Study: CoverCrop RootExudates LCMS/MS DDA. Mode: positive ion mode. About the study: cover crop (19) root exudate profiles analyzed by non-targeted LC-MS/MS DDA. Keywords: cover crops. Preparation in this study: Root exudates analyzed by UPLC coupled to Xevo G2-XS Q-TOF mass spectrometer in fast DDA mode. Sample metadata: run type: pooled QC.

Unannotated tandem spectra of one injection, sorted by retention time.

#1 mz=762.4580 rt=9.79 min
ProductMz  Relative
133.087  51
762.464  9999

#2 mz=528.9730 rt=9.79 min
ProductMz  Relative
89.060  2893
133.088  4668
144.078  2710
166.090  1474
177.112  2007
188.106  1919
210.115  1030
365.146  2905
463.255  989
528.975  9999

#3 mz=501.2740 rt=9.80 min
ProductMz  Relative
89.063  4497
133.088  6139
142.059  4350
166.090  4903
171.061  7379
291.136  4060
397.202  9999

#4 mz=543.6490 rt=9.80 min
ProductMz  Relative
89.059  3967
133.087  5551
144.077  6010
166.088  4133
166.095  1626
177.116  3603
188.102  2942
210.120  2481
236.163  1396
375.196  2722
419.232  1377
543.648  9999

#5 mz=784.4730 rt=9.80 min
ProductMz  Relative
784.477  9999

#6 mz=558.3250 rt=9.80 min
ProductMz  Relative
89.061  2375
133.086  5541
133.093  1548
144.077  3684
166.089  2353
177.109  1775
177.119  1112
188.102  1528
210.116  1561
221.143  1260
530.647  1166
530.990  1429
558.328  9999

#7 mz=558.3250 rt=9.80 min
ProductMz  Relative
89.061  2379
133.087  3586
144.073  1183
144.082  1539
166.090  2479
177.108  880
177.118  1012
188.105  1656
210.120  870
221.138  1319
289.167  1710
375.214  1075
530.646  2394
558.324  9999

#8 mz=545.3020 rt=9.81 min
ProductMz  Relative
545.273  357
545.318  9999
545.375  57
545.408  93
545.657  7177

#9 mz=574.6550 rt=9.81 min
ProductMz  Relative
574.674  9999
575.008  9408

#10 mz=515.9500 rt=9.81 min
ProductMz  Relative
85.102  3735
102.077  5847
131.074  4853
133.091  9999
144.080  6225
147.099  6101
199.002  3735
233.197  6720
253.146  3983
287.091  3859
365.197  6844
389.361  4107
429.668  5599
434.135  5847
436.249  4605
457.293  8253
464.264  5476
475.286  4231
479.421  4354
480.252  6225
493.597  5104
501.291  4107

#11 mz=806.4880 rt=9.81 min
ProductMz  Relative
575.004  59
806.490  9999

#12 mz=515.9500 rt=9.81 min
ProductMz  Relative
85.046  9382
102.071  7380
133.087  7228
144.078  6153
175.100  5074
262.120  5844
365.196  6614
371.165  9999
426.870  5074
434.132  6919
442.236  5996
470.791  5844
473.283  6614
476.272  5844
488.236  6153

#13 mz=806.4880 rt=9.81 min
ProductMz  Relative
133.084  91
177.114  80
590.670  65
766.376  56
806.492  9999

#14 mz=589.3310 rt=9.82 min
ProductMz  Relative
89.066  7229
144.077  6229
336.242  9999
573.019  5785

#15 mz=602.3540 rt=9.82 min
ProductMz  Relative
133.088  4118
139.152  3786
144.074  7386
144.085  8212
166.090  9403
166.104  5007
177.109  4102
210.124  4745
221.138  6941
254.136  4277
258.187  9999
302.210  4642
339.161  5559
383.206  3969
401.257  4642
419.240  4583
480.256  4336
574.678  5984
575.354  3665
583.297  4336
593.845  3725

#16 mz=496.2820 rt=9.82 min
ProductMz  Relative
89.061  1141
105.071  7197
106.076  504
121.061  659
121.067  1638
121.075  228
122.034  205
133.083  384
133.088  784
147.080  564
147.091  263
147.116  258
165.087  663
165.094  1576
166.097  165
166.106  308
177.105  357
183.101  227
196.091  169
209.111  311
209.122  764
209.131  613
209.139  312
223.121  316
228.129  187
253.143  196
269.158  174
271.154  9999
271.167  2661
272.160  1476
371.154  357
371.174  357
372.171  178
376.237  205
455.242  209
455.324  299

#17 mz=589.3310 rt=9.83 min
ProductMz  Relative
200.116  8597
318.224  4210
458.410  4737
464.174  5088
503.063  9999
548.125  4737
573.319  6054
584.936  3948

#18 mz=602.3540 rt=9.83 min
ProductMz  Relative
89.061  6277
144.074  9217
144.085  9999
166.086  2614
178.120  4510
210.089  6338
210.116  5818
221.143  3203
232.127  2940
301.144  2680
560.306  2810
574.676  3007
575.016  4443
602.357  9720

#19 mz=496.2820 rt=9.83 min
ProductMz  Relative
79.057  540
79.063  386
89.061  1097
105.069  5258
105.076  2193
106.074  587
106.079  417
108.052  702
109.105  270
121.063  1384
121.071  850
122.069  324
132.094  309
133.086  1498
147.088  332
148.093  378
165.092  2866
177.118  278
185.139  317
209.122  983
210.130  474
227.133  432
240.121  255
249.142  293
251.148  525
252.148  286
269.154  394
271.153  9999
271.169  1376
272.163  1130
276.126  324
371.164  684
372.185  286
375.229  572
421.280  255
489.831  286

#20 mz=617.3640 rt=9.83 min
ProductMz  Relative
89.063  1950
133.092  1704
144.078  1404
171.121  1022
177.110  871
221.792  1648
291.110  776
310.197  720
342.905  1003
403.206  1155
449.227  2234
463.239  1077
472.261  1439
482.284  871
493.766  682
523.286  965
530.161  720
534.296  852
572.278  663
588.338  814
589.014  644
589.361  909
595.337  681
617.363  9999

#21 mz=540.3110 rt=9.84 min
ProductMz  Relative
87.046  193
89.061  835
105.071  5004
121.063  977
121.070  649
131.072  151
133.085  2490
147.086  307
149.097  450
165.089  738
165.097  552
173.100  114
177.114  299
191.108  136
209.114  463
209.128  436
221.147  155
223.113  128
225.116  138
225.128  505
226.138  152
227.117  115
227.132  564
249.129  143
251.145  184
253.149  142
269.154  308
271.159  425
315.181  9999
316.185  1078
371.167  126
373.218  128
419.244  1366
419.274  140
420.256  195
523.311  158

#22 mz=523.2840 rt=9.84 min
ProductMz  Relative
89.057  1894
89.066  497
103.054  710
105.071  9999
106.073  1338
121.064  5454
121.071  1571
131.067  450
133.074  781
133.087  3740
146.113  710
147.079  865
147.087  591
149.092  509
150.109  544
165.089  2160
165.098  1704
165.110  1539
173.133  450
175.105  770
177.118  1125
209.118  1388
209.125  637
210.123  983
225.132  1227
227.135  710
235.130  485
251.146  663
269.161  710
288.187  580
293.173  426
315.179  4648
315.192  2727
320.077  462
371.163  770
375.213  426

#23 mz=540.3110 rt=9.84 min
ProductMz  Relative
77.039  139
79.056  107
89.060  1412
103.053  239
105.071  5292
106.072  149
121.067  1798
122.070  126
131.085  126
133.086  3298
134.088  134
134.098  107
147.075  276
147.081  633
149.095  136
165.088  472
165.097  831
166.102  226
177.110  601
177.121  128
209.121  1130
210.118  181
223.112  155
225.120  286
225.132  1073
226.142  107
227.128  520
251.141  225
269.147  158
269.161  695
271.153  144
314.183  147
315.180  9999
316.187  1620
419.239  1173
420.252  374

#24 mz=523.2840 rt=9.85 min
ProductMz  Relative
89.058  709
89.065  863
105.067  2946
105.073  9999
106.072  457
121.065  3899
121.071  2319
128.065  433
133.087  5029
135.122  553
147.081  1226
148.088  301
149.093  481
149.102  1056
149.140  529
150.106  301
165.092  3901
166.099  601
176.035  337
177.109  661
209.122  621
209.131  980
221.134  553
244.175  409
249.140  312
269.147  445
269.164  1803
271.158  937
299.196  433
315.181  4604
316.188  433
328.061  373
359.207  337
483.281  397
483.315  1202
492.292  457

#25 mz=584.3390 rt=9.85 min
ProductMz  Relative
89.060  2102
89.068  846
105.071  8329
106.079  429
121.067  2588
121.076  483
131.085  295
133.087  8534
147.082  1855
149.095  423
165.093  2170
166.093  314
175.094  322
177.114  4038
209.116  1351
209.129  332
221.140  558
225.127  3789
226.135  366
227.137  320
249.133  740
251.142  679
253.148  444
269.154  1782
269.169  337
270.156  436
271.154  1047
313.185  552
315.175  669
315.189  448
359.207  9999
360.212  2068
373.230  392
463.269  5468
464.274  1230
567.342  801

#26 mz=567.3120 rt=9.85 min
ProductMz  Relative
89.060  2351
93.075  294
103.050  183
103.057  485
105.071  9999
106.072  196
121.066  3769
131.066  182
131.084  511
133.084  2210
133.094  1927
147.084  1920
148.084  201
149.105  633
150.104  178
163.072  201
165.092  1599
173.097  178
177.115  815
207.077  234
209.112  182
209.125  767
223.109  393
225.129  1173
226.121  388
249.127  290
262.285  351
269.153  1084
270.153  196
271.152  327
315.193  337
335.211  178
359.207  1908
360.201  179
360.214  200
373.227  201

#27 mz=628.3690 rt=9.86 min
ProductMz  Relative
89.057  1391
89.062  1684
105.069  5693
121.065  2932
129.072  432
131.087  518
133.087  9999
134.093  474
147.082  2107
149.098  1747
165.092  1406
175.114  420
177.114  3984
177.125  793
209.118  861
221.138  1184
223.124  545
225.128  7841
226.129  599
241.231  414
249.132  887
251.140  1036
265.169  499
269.158  2298
271.155  429
313.180  765
315.180  773
359.213  731
373.221  2759
374.216  710
403.236  5122
404.240  1075
507.294  5346
508.300  2065
611.355  1155
612.365  908

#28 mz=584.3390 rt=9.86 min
ProductMz  Relative
89.060  2568
89.067  965
90.063  246
105.070  6806
106.073  380
121.063  1241
121.070  1490
131.086  345
133.087  7558
134.090  330
147.081  1609
149.096  471
165.091  2666
177.114  2400
209.120  2074
210.126  217
221.140  671
223.113  807
225.128  2868
226.139  354
249.129  321
251.145  848
251.154  237
252.152  236
253.147  356
269.155  2326
271.152  734
271.169  473
315.182  680
359.207  9999
360.211  1153
360.225  473
373.220  558
463.270  4450
464.276  1024
567.331  429

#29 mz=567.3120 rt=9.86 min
ProductMz  Relative
89.058  2275
89.064  871
105.071  9999
106.073  829
107.090  352
119.046  413
121.066  3720
131.086  790
133.086  4616
147.082  2907
148.080  261
149.093  469
149.107  449
165.088  1105
165.096  1803
177.114  1119
178.116  357
209.119  1113
210.125  270
223.107  280
223.121  413
224.122  275
225.122  2014
225.135  740
226.133  321
251.147  620
268.178  250
269.155  432
269.165  344
271.145  416
285.143  352
359.194  416
359.214  1986
360.221  515
463.266  285
463.293  311

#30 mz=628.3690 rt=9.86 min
ProductMz  Relative
89.061  3193
103.058  329
105.069  2522
105.075  1651
106.073  397
121.064  1211
121.071  637
131.070  462
131.089  460
133.086  9999
147.081  1878
149.095  972
149.104  344
165.089  1061
177.110  2107
177.118  1318
209.117  855
221.133  465
223.119  832
225.128  5307
226.130  472
249.131  829
251.145  595
269.153  1756
313.181  850
315.182  720
359.204  555
373.216  1493
374.215  576
403.234  5341
404.235  630
507.297  5864
508.298  1170
611.349  893
611.374  549
612.355  699

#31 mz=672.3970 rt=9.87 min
ProductMz  Relative
87.045  331
89.061  3098
105.071  4289
121.063  772
121.072  614
131.084  1031
133.087  9999
147.082  1678
149.093  373
149.101  790
165.090  378
177.113  3613
221.133  542
221.144  901
223.113  775
225.129  6406
226.128  839
249.130  393
251.141  944
251.151  490
269.153  1603
295.167  377
309.196  343
313.180  1236
373.216  2629
374.216  483
374.237  618
447.251  825
447.271  1499
551.321  3366
551.347  467
552.325  992
655.387  2988
656.377  401
656.394  812
672.405  701

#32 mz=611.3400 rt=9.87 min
ProductMz  Relative
79.055  291
89.060  4377
105.071  9999
106.076  554
119.056  336
121.065  3838
122.067  232
129.077  284
131.087  526
133.086  5898
147.081  2075
149.095  1088
161.071  221
165.091  1443
177.114  1474
193.123  224
205.112  325
209.118  647
209.136  239
223.115  1034
225.127  4838
226.132  901
226.139  295
249.122  258
249.133  454
251.139  311
253.140  325
269.143  337
269.159  2157
271.157  388
313.187  315
315.188  453
359.203  408
403.237  1107
404.243  270
507.302  305

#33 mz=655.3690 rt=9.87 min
ProductMz  Relative
87.045  501
89.057  1820
89.063  6147
105.071  9516
106.075  467
121.063  1871
121.072  448
131.086  1313
133.086  9999
147.081  3791
149.093  1487
149.104  492
177.110  1161
177.118  2430
221.138  643
223.112  1037
223.124  887
225.125  3527
225.137  2978
226.131  816
226.144  870
249.131  909
250.001  684
251.144  673
251.155  1230
252.146  596
255.162  447
269.155  2289
313.177  701
313.191  815
314.186  487
339.164  981
339.192  420
359.206  630
447.258  1219
547.654  487

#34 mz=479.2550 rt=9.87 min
ProductMz  Relative
79.060  196
89.057  264
89.062  682
91.059  280
103.054  441
104.061  222
105.071  9999
106.073  476
106.083  253
115.055  215
119.056  280
121.060  713
121.067  3249
131.087  334
133.092  554
134.090  411
147.083  248
165.092  1908
166.091  274
166.102  219
182.142  235
209.123  561
216.147  254
225.121  235
259.171  163
271.157  1332
272.157  456
293.172  267
327.232  496
371.193  183
391.206  189
397.167  267
397.179  325
397.245  326
460.949  202
462.335  196

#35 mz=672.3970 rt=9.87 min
ProductMz  Relative
87.046  512
89.060  3828
105.070  5107
121.065  1697
131.077  442
131.087  737
133.086  9999
134.089  331
147.081  1872
149.097  1086
165.095  367
175.097  330
177.113  4379
221.141  1406
223.111  502
225.129  7944
226.134  1449
249.132  964
251.147  756
265.168  478
269.155  2863
313.181  1172
359.205  386
373.218  3557
374.216  475
419.235  412
447.256  1496
447.274  750
448.269  344
463.271  444
507.301  495
551.322  5400
552.317  872
552.335  721
655.384  3171
656.389  1466

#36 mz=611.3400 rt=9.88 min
ProductMz  Relative
89.060  3908
90.068  220
103.055  363
105.071  9999
106.071  287
121.066  4035
131.089  326
133.087  6762
134.088  291
147.080  1800
147.088  1014
149.099  1866
163.115  264
165.091  1362
177.110  1444
177.122  633
209.114  996
209.132  250
221.140  522
223.115  666
225.129  5844
226.139  500
249.115  245
249.131  561
250.130  223
251.146  768
251.156  471
253.144  543
269.156  1982
270.151  393
271.166  258
315.185  468
359.209  579
373.211  322
403.234  1816
508.314  267

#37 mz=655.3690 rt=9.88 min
ProductMz  Relative
87.044  409
89.059  4145
105.070  7680
119.051  372
121.064  2159
131.071  743
131.086  1645
133.087  9999
147.083  3957
149.097  2229
165.092  1202
175.109  500
177.113  3105
178.117  316
209.118  467
209.129  431
221.139  319
221.149  430
223.111  1000
223.119  339
225.128  8998
226.124  321
226.136  1022
235.143  375
249.130  1044
251.144  635
252.145  531
265.166  666
269.154  1716
329.196  334
373.219  1169
447.253  774
447.271  787
463.266  353
551.313  433
655.364  328

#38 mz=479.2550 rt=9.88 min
ProductMz  Relative
77.038  410
89.062  1045
89.067  1005
103.059  294
105.071  9999
105.094  291
121.064  2326
121.072  438
122.066  518
133.081  485
133.094  1774
140.072  270
147.076  442
149.096  496
165.090  1828
165.096  899
206.043  302
209.115  680
225.128  421
229.053  280
265.056  615
271.152  809
271.165  1467
295.134  270
303.248  324
307.150  485
333.286  464
373.206  280
375.227  334
391.306  377
392.194  602
392.224  532
397.165  1219
398.152  475
439.260  377
461.353  334

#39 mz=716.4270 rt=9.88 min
ProductMz  Relative
89.060  3427
105.070  3960
121.066  959
131.068  429
131.076  447
131.085  482
131.093  482
133.086  9999
134.090  361
147.082  1561
149.098  1243
165.094  359
175.099  511
177.112  4563
221.139  1649
223.112  950
225.129  9833
226.135  1114
249.129  673
251.144  933
265.170  557
269.157  1527
309.189  344
311.167  441
313.183  1445
327.177  369
373.216  4135
374.218  995
417.237  398
491.290  1081
492.292  336
507.303  503
595.350  4873
596.354  1444
699.411  6357
700.414  2500

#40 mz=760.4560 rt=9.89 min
ProductMz  Relative
89.061  2710
105.071  2771
121.062  569
131.068  389
131.086  638
133.087  9506
134.093  297
147.082  1277
149.097  1200
175.099  455
177.113  6205
221.138  1578
223.111  373
225.129  9506
226.136  410
249.133  405
251.147  1034
265.161  516
265.172  319
269.156  1011
309.192  594
311.163  373
313.183  1260
329.197  329
353.212  437
373.219  4450
374.221  1350
417.243  758
639.379  3498
640.381  997
719.338  8622
720.340  3811
721.343  367
743.437  8315
744.442  3352
760.463  9999
